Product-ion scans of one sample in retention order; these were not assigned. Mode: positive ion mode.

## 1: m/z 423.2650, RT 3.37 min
mz           rel_int
136.032      909
202.178      389
214.053      681
229.242      790
254.053      351
262.116      319
297.710      378
309.152      354
335.335      385
360.305      431
362.240      468
365.241      375
375.897      360
378.209      664
379.230      477
382.409      490
382.998      460
383.897      326
393.147      362
397.804      545
399.959      368
403.075      664
404.373      404
405.009      520
405.203      378
405.688      1000
406.303      787
406.959      363

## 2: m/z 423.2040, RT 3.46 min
mz           rel_int
175.991      305
203.116      311
219.147      256
241.084      208
244.084      311
260.147      402
277.084      206
277.959      577
289.928      218
297.990      250
305.115      365
329.929      214
336.055      208
362.022      283
365.023      284
365.804      244
374.959      282
376.070      554
376.803      274
383.959      360
396.366      213
401.022      237
401.742      266
402.304      217
404.225      696
405.081      1000
407.024      360
420.334      262

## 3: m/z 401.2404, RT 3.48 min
mz           rel_int
133.032      245
145.119      398
195.142      258
214.981      1000
238.264      146
244.053      162
247.147      169
251.121      273
254.022      190
266.990      175
285.834      160
295.124      274
299.178      201
306.115      273
313.124      691
324.397      241
330.803      141
353.963      217
356.870      311
357.172      907
360.709      235
365.178      485
373.835      536
382.022      431
383.007      957
383.097      174
395.709      211
396.897      222

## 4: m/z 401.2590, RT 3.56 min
mz           rel_int
133.061      923
145.004      1000
171.053      214
195.116      225
200.053      166
206.927      615
215.171      279
225.099      290
251.048      533
252.026      265
289.053      172
295.192      280
296.145      201
299.054      228
310.001      149
311.053      147
313.162      985
315.992      233
337.146      158
340.136      230
340.678      146
352.178      165
357.130      872
358.991      272
374.879      147
383.143      657
384.050      412
385.866      215

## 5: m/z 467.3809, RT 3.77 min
mz           rel_int
134.897      508
156.113      348
243.022      382
270.210      384
273.928      479
316.149      694
323.003      350
332.083      385
334.037      1000
334.962      450
335.149      654
362.034      508
370.022      413
381.241      376
404.963      739
421.078      492
423.162      359
423.803      427
429.303      386
430.741      735
431.021      792
431.709      653
448.784      690
449.020      885
449.220      799
450.060      409
450.753      603
451.224      493

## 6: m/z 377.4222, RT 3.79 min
mz           rel_int
243.035      1000
244.034      106
251.147      38
341.135      29
359.055      192
360.082      29

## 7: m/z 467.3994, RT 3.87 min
mz           rel_int
225.117      113
286.053      96
318.147      94
335.165      243
336.147      129
353.709      146
377.991      94
379.080      183
401.741      121
406.053      89
408.084      123
411.491      123
416.898      140
419.897      91
421.987      131
422.241      132
423.176      1000
424.163      173
430.160      129
431.134      206
440.462      94
444.366      130
446.515      186
448.135      338
448.983      241
449.234      336
449.767      104
450.057      199

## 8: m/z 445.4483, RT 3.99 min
mz           rel_int
133.070      1000
134.117      224
145.089      591
177.061      891
189.102      358
195.006      192
201.991      167
215.093      377
221.089      268
233.067      230
239.096      587
251.086      344
295.082      963
310.215      265
339.170      830
357.165      303
362.869      191
382.989      298
383.250      190
392.163      221
401.202      454
402.108      276
403.228      289
415.152      295
426.150      167
427.076      540
428.175      259
428.990      345

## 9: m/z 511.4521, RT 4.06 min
mz           rel_int
173.115      74
216.116      73
243.022      90
316.960      55
331.125      79
344.928      132
349.209      98
353.085      82
361.103      129
364.678      57
404.915      104
405.155      119
423.252      214
434.834      58
437.272      88
446.116      81
447.274      72
448.991      83
449.960      62
451.022      265
465.272      69
467.255      1000
468.149      226
477.178      90
492.256      170
492.928      108
495.207      121
497.027      74

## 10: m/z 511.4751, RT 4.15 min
mz           rel_int
166.053      273
217.032      253
273.270      281
316.147      185
341.015      315
347.084      202
357.214      151
364.996      310
366.179      260
376.897      239
422.147      144
423.136      388
436.815      218
439.178      160
441.084      165
448.209      180
449.146      218
467.170      1000
467.398      194
468.273      146
469.286      169
483.085      181
489.335      176
490.714      170
492.234      295
493.057      625
493.317      144
502.991      196

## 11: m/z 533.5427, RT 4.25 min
mz           rel_int
171.142      250
175.062      312
177.103      872
189.045      152
190.073      140
195.060      187
215.096      582
221.134      254
239.099      234
240.023      140
251.049      538
276.872      174
283.117      422
294.971      142
327.128      155
339.178      160
357.271      181
383.159      564
401.021      162
427.044      191
445.051      323
445.258      411
446.232      233
471.241      188
489.243      1000
490.243      410
515.218      251
517.131      179

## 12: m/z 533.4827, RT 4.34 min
mz           rel_int
177.066      634
189.051      376
207.035      218
212.991      170
215.053      202
220.760      155
221.107      406
239.088      417
250.969      312
283.106      624
284.201      192
295.127      269
315.053      172
327.136      644
339.107      267
383.218      193
389.119      156
427.212      181
427.929      159
445.215      673
446.063      170
461.165      153
487.248      210
489.127      1000
489.358      421
500.714      316
503.246      263
515.162      356

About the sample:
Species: Fungi
MS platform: amaZon X
Preparation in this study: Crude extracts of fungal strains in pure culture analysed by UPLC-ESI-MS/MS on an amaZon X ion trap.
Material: crude extract of pure fungal culture
Setting: root endosphere isolate
Method: UPLC-ESI-MS/MS, amaZon X
Title: Metabolomics-based chemotaxonomy of root endophytic fungi - UPLC-ESI-MS/MS dataset
Tags: Endophytes, Fungi
Accession: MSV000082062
